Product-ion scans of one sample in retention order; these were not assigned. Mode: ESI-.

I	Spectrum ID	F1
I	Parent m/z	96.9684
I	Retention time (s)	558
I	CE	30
78.958 (100)
96.968 (15)

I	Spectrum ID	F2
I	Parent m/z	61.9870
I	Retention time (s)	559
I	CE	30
61.987 (100)

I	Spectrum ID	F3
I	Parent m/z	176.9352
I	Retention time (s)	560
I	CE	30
78.958 (100)
158.925 (34)
176.935 (33)

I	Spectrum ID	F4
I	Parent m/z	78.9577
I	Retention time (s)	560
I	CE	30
78.958 (100)

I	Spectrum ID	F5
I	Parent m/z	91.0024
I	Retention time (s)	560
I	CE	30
60.998 (100)

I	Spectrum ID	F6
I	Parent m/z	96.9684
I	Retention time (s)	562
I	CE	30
78.958 (100)
96.968 (16)

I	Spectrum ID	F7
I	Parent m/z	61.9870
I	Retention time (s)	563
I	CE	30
61.987 (100)

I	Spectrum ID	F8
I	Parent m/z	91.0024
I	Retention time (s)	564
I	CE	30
70.635 (100)
54.447 (70)
58.857 (65)
62.679 (65)

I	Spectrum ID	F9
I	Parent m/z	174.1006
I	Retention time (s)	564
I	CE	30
132.085 (100)
131.082 (37)
157.081 (6)
114.019 (2)

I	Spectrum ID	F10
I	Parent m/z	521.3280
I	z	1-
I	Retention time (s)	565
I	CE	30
173.104 (100)
131.082 (16)

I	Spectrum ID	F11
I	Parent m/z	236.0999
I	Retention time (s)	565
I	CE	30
61.987 (100)

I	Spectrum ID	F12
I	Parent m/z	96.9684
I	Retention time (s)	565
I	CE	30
78.958 (100)
96.968 (15)

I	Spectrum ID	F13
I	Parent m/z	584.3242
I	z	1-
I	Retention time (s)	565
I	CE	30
61.987 (100)
236.100 (42)

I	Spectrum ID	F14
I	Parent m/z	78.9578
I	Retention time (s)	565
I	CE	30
78.958 (100)

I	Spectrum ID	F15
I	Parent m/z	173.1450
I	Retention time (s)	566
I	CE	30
131.082 (100)
156.077 (5)

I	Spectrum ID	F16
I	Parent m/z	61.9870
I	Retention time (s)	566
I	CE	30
61.987 (100)

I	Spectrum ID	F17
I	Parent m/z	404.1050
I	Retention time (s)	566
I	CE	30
61.987 (100)
78.958 (6)

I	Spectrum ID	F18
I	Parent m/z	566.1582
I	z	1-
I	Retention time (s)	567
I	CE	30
61.987 (100)

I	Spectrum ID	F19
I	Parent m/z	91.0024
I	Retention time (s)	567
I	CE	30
74.669 (100)

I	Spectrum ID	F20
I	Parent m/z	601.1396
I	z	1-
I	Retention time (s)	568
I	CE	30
96.968 (100)
78.958 (24)
601.138 (5)

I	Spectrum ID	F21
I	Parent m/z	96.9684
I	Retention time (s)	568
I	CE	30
78.958 (100)
96.968 (16)

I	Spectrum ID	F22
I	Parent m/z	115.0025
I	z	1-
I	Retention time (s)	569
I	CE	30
71.013 (100)
115.003 (14)

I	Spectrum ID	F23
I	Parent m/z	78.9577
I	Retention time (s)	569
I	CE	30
78.958 (100)

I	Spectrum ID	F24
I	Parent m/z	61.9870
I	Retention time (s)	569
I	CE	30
61.987 (100)

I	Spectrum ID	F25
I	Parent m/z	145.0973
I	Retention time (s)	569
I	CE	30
145.097 (100)
97.076 (1)
61.103 (1)
70.263 (1)

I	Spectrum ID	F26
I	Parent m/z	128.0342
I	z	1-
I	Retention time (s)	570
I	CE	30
128.034 (100)
101.634 (3)
88.214 (2)
64.947 (2)
57.027 (2)
89.705 (2)
53.600 (2)

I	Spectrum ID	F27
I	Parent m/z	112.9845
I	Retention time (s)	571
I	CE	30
85.029 (100)
84.361 (61)
80.592 (49)
82.646 (46)
80.318 (45)

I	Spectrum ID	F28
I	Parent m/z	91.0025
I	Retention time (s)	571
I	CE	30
61.125 (100)

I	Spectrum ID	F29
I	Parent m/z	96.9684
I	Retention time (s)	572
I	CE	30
78.958 (100)
96.968 (16)

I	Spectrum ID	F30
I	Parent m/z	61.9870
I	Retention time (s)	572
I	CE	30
61.987 (100)

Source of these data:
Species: Arabidopsis thaliana
Instrument: Thermo Q Exactive HF hybrid Orbitrap
Material: plant tissue
Method: HILIC amide, negative mode
Dataset: Arabidopsis Nit1 knockout metabolomics
Repository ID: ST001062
